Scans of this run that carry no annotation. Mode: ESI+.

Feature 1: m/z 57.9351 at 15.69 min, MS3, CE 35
55.665 551
57.935 999

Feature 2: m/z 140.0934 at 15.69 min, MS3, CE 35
112.339 878
114.032 859
140.095 999

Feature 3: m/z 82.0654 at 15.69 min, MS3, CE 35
55.055 999
60.204 855

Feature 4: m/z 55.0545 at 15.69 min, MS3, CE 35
50.770 950
51.421 999
51.826 991

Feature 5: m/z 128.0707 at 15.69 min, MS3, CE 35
52.267 899
57.663 999
65.858 839
83.491 964
85.880 811
95.180 838
99.263 836
103.314 864
106.876 976
111.573 846

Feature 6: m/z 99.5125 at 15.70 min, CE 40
50.341 776
67.338 911
89.507 999

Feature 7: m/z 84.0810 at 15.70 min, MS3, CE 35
55.055 60
56.050 529
69.058 39
82.065 47
84.081 999

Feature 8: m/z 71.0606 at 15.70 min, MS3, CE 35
55.029 339
56.037 395
71.061 999

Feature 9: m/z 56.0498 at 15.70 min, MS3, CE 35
50.073 820
50.637 999

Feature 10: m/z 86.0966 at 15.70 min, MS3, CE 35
52.330 819
58.934 829
59.868 848
63.415 881
64.985 778
72.789 999
73.368 802
79.992 899
83.236 829
83.706 756

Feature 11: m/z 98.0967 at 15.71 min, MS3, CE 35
70.066 314
90.842 311
98.096 999

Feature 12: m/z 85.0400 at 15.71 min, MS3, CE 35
51.936 836
56.546 827
60.000 890
60.556 778
61.033 785
61.512 809
67.198 894
71.168 836
77.501 895
80.803 999

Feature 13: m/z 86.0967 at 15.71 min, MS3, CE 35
51.597 845
61.174 940
64.421 856
66.478 915
66.772 951
68.937 896
69.970 851
70.211 883
73.219 966
74.154 999

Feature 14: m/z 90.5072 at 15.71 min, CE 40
56.965 202
57.935 999
70.065 108
72.081 455

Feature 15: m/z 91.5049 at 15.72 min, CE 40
59.931 999
72.734 287

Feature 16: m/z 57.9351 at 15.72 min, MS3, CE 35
52.855 999

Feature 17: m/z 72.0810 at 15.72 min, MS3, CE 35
51.852 804
52.290 826
52.493 817
58.155 935
59.655 832
60.095 824
61.754 845
64.383 929
66.101 995
67.525 999

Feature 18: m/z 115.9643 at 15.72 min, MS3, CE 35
54.954 891
67.519 999

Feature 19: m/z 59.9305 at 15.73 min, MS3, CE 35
50.726 999
51.078 844
51.222 679
53.609 894
53.883 717
55.291 783
57.022 705
57.643 753

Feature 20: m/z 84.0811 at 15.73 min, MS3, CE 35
57.209 999
58.993 941

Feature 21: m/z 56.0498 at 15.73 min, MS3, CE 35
50.524 839
53.804 999

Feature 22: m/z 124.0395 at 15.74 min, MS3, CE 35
78.034 266
80.050 437
85.731 92
106.447 97
124.040 999

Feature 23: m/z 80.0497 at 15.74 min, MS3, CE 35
53.039 175
57.265 46
80.050 999

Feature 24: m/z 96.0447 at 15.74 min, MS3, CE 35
51.446 85
78.034 221
89.498 81
96.045 999

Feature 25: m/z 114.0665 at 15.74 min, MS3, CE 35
74.462 874
78.776 832
83.661 822
86.158 976
90.672 908
91.982 874
92.241 912
92.865 946
93.578 930
110.799 999

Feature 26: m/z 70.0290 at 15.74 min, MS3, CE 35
60.067 920
67.452 999

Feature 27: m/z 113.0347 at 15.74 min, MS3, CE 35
56.960 967
57.661 843
69.241 917
79.118 991
84.752 848
88.554 999
91.412 830
92.106 876
101.466 955
104.209 884

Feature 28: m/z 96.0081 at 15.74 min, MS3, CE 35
50.757 826
52.717 810
54.662 824
56.221 878
62.349 818
72.723 818
76.810 866
80.311 999
81.782 868
81.969 935

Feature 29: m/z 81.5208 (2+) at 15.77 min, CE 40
53.039 123
55.786 71
56.965 999
58.505 536
67.510 312
70.013 116
79.018 101
79.055 189
113.540 72
116.157 69

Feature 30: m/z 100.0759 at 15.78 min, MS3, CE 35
56.050 408
61.684 179
63.770 210
100.076 999

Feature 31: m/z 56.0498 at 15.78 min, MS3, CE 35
56.050 999
56.133 665

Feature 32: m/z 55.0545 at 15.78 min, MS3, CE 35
50.086 846
50.543 999

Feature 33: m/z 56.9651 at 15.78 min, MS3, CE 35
56.965 999

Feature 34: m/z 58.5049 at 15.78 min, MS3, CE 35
53.132 999
55.476 985

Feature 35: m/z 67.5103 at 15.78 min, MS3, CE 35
50.555 839
53.400 836
54.249 825
58.442 795
58.661 736
60.520 740
63.020 999
63.657 812
63.990 847
64.184 797

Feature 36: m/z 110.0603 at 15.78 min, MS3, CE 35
58.736 405
64.997 432
73.372 492
101.811 514
110.060 999

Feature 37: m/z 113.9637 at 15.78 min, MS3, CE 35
59.236 347
72.937 999

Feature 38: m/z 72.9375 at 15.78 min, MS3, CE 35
51.742 532
72.938 999

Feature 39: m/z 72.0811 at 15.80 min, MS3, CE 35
55.054 275
57.058 439
60.518 285
65.168 283
72.081 999

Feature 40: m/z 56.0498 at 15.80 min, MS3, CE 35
50.756 461
51.853 648
52.878 572
53.031 676
56.050 999

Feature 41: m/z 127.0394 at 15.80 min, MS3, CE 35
55.718 254
127.040 999

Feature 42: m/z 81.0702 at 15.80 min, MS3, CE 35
52.077 773
54.808 826
58.252 766
58.609 772
61.612 870
75.730 999
75.779 918
75.886 944
77.247 867
78.922 842

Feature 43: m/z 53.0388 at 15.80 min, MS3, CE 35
51.860 917
52.239 999

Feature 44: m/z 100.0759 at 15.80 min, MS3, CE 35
56.050 441
83.845 139
100.076 999

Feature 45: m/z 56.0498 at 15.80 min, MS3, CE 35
51.288 457
52.389 379
56.050 999

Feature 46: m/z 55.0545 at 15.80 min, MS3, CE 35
50.034 999
51.628 897
52.281 881
53.244 898

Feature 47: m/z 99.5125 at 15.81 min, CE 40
50.082 945
53.908 999
56.271 976
72.792 997
84.644 997

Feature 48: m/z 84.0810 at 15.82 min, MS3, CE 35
51.879 38
55.054 64
56.050 530
62.075 41
63.564 39
67.054 44
84.081 999

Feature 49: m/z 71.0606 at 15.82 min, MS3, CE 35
55.029 313
71.061 999

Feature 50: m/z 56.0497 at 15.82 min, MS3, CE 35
50.421 999
51.412 774
52.283 839
52.535 774
54.002 728
54.089 769

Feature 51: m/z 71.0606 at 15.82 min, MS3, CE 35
51.904 326
54.775 353
55.029 327
56.037 435
71.061 999

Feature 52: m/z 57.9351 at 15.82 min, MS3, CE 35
51.128 321
51.457 397
51.678 335
52.474 344
53.844 362
54.920 392
55.029 365
55.810 339
57.935 999

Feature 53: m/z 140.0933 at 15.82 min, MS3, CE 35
58.216 530
85.678 544
140.093 999

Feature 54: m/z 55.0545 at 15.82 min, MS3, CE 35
52.775 999

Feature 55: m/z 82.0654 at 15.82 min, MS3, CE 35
54.501 659
55.054 999

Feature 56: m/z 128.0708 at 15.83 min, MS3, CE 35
75.536 993
88.573 999

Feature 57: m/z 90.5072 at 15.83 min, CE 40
56.965 184
57.935 999
62.911 78
72.081 393

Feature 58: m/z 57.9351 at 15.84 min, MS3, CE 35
50.032 862
50.394 951
50.911 947
51.231 873
56.308 999

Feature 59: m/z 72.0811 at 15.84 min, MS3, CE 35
59.635 999

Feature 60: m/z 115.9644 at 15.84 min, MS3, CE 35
54.013 850
54.463 828
55.101 942
58.485 894
60.247 871
62.459 999
81.220 864
88.261 899
89.453 939
101.474 924

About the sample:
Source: Homo sapiens
Instrument: Thermo Fusion Tribrid Orbitrap
Study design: Untargeted metabolomics of human feces was used to find candidate activators of the aryl hydrocarbon receptor produced by gut microbiota. Feces came from people at risk for cardiovascular disease in a crossover feeding trial with defined diets.
Run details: extract: 80% methanol with 0.1% formic acid; material: feces; chromatography: Reversed phase; BEH C18 column (2.1 × 100 mm, 1.7 µm particle size; ); treatment: defined diet
Title: Global profiling for human feces
